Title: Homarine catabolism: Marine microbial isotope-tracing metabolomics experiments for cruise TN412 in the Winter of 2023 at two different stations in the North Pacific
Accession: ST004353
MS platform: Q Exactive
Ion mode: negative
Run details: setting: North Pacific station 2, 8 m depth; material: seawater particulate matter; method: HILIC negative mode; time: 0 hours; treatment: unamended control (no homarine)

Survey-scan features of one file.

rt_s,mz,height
947,243.100,4.4e4
948,234.923,4.6e4
949,192.910,8.5e4
950,61.017,4.0e5
950,212.236,4.7e4
954,175.024,1.6e5
956,194.930,5.6e4
957,124.051,1.9e5
959,242.904,7.0e4
962,95.060,5.3e4
968,137.054,4.5e4
969,61.017,2.0e5
969,96.976,4.7e4
970,111.055,2.0e5
971,82.029,4.8e5
971,76.987,1.5e5
971,84.044,4.3e4
972,214.082,1.3e5
972,61.005,4.6e4
973,61.027,5.7e4
974,98.965,4.5e4
974,230.105,4.4e4
974,95.979,6.0e4
975,176.057,4.5e4
976,240.871,7.0e4
976,386.034,5.6e4
976,237.871,5.4e4
977,188.939,4.3e4
977,188.094,4.2e4
980,100.985,1.8e5
980,238.870,6.4e4
981,234.872,5.7e4
982,132.039,4.3e4
982,217.073,4.3e4
983,245.914,4.6e4
984,304.921,5.4e4
984,282.897,5.1e4
985,158.035,6.4e4
985,119.035,5.1e4
986,122.035,4.2e5
986,100.003,5.6e4
986,146.054,5.0e4
986,115.014,4.6e4
986,312.902,4.6e4
987,134.035,4.0e5
987,203.093,8.2e4
987,117.020,6.8e4
987,123.030,4.7e4
988,98.966,5.6e4
991,61.027,6.6e4
993,133.040,1.5e5
993,119.024,1.4e5
993,152.046,1.4e5
993,122.967,8.5e4
993,155.036,5.4e4
993,131.043,4.9e4
993,176.082,4.9e4
993,97.003,4.7e4
994,61.001,2.7e5
994,196.062,5.7e4
994,199.062,4.7e4
995,61.017,4.0e5
995,162.959,6.8e4
995,149.054,5.3e4
995,212.236,4.5e4
995,78.918,4.3e4
996,61.017,2.2e5
997,76.987,1.7e5
997,117.020,8.1e4
999,154.061,5.2e4
1003,61.018,1.5e5
1003,213.074,1.4e5
1003,244.904,5.1e4
1004,61.036,5.3e4
1004,61.027,5.1e4
1005,61.004,5.5e4
1005,131.082,5.5e4
1007,166.054,1.9e5
1013,122.035,5.0e5
1013,150.066,3.1e5
1013,116.034,4.8e4
1014,182.955,4.6e4
1015,61.004,5.7e4
1016,244.903,4.9e4
1016,262.908,4.3e4
1018,61.017,4.3e5
1018,176.082,6.5e4
1019,107.043,3.7e5
1019,61.018,2.1e5
1019,125.035,1.9e5
1019,72.992,6.4e4
1019,243.100,5.9e4
1019,180.077,5.6e4
1019,97.003,5.6e4
1019,154.061,5.4e4
1019,230.105,5.3e4
1019,253.903,5.2e4
1019,256.947,5.1e4
1019,188.094,4.7e4
1019,146.046,4.7e4
1019,199.073,4.6e4
1019,149.035,4.6e4
1021,194.906,9.5e4
1021,248.922,5.2e4
1022,312.902,5.1e4
1022,98.955,4.6e4
1022,103.998,4.5e4
1024,132.039,4.7e4
1024,144.975,4.5e4
1024,211.074,4.5e4
1026,174.940,4.8e4
1027,265.910,4.5e4
1029,61.001,3.7e5
1029,76.987,2.4e5
1029,151.062,9.2e4
1029,117.020,7.8e4
1029,237.089,4.8e4
1029,241.085,4.5e4
1029,188.939,4.3e4
1031,236.915,4.5e4
1032,99.925,5.0e4
1032,114.933,6.2e4
1032,165.041,4.7e4
1032,142.962,4.3e4
1033,134.894,7.0e4
1033,248.922,5.5e4
1034,108.056,1.1e5
1034,117.928,1.1e5
1034,238.949,9.5e4
1034,167.057,4.9e4
1034,346.878,4.5e4
1036,188.939,5.0e4
1037,107.037,6.6e4
1038,61.017,4.3e5
1039,61.017,2.4e5
1046,199.073,4.3e4
1047,135.030,9.2e4
1047,165.019,9.1e4
1047,126.030,5.8e4
1047,96.019,4.8e4
1047,164.065,4.4e4
1047,237.124,4.3e4
1049,209.009,2.0e5
1050,96.959,5.2e5
1050,182.056,4.6e4
1051,61.017,3.2e5
1051,80.011,5.2e4
1051,96.044,4.8e4
1052,96.959,4.6e5
1052,90.009,4.4e5
1052,117.020,1.0e5
1052,155.036,7.5e4
1052,148.062,6.7e4
1052,83.032,5.5e4
1052,162.030,5.0e4
1052,115.014,4.9e4
1052,190.918,4.5e4
1052,241.084,4.3e4
1053,121.051,4.9e5
1053,98.035,9.7e4
1053,61.027,7.5e4
1053,226.073,4.7e4
1053,190.062,4.5e4
1053,131.043,4.5e4
1054,176.057,4.9e4
1059,61.005,5.4e4
1061,194.905,1.8e5
1061,256.947,6.1e4
1061,265.910,5.7e4
1061,94.963,4.7e4
1062,61.017,3.4e5
1062,117.928,2.5e5
1062,76.990,2.0e5
1062,134.894,1.3e5
1062,114.933,1.2e5
1063,99.925,9.1e4
1063,185.046,4.4e4
1064,118.926,6.4e4
1064,135.038,5.5e4
1064,167.057,5.0e4
1064,148.112,4.4e4
1064,256.891,4.2e4
1065,61.036,6.1e4
1066,286.889,6.2e4
1066,248.922,4.7e4
1068,338.896,4.8e4
1069,61.027,7.5e4
1069,346.877,5.3e4
1071,107.043,3.1e5
1072,239.105,5.6e4
1072,162.030,4.7e4
1074,61.004,5.2e4
1075,207.088,5.7e4
1075,87.019,4.2e4
1076,61.003,7.1e4
1076,223.925,5.1e4
1077,121.051,4.7e5
1077,76.987,2.5e5
1077,180.958,1.8e5
1077,107.037,6.8e4
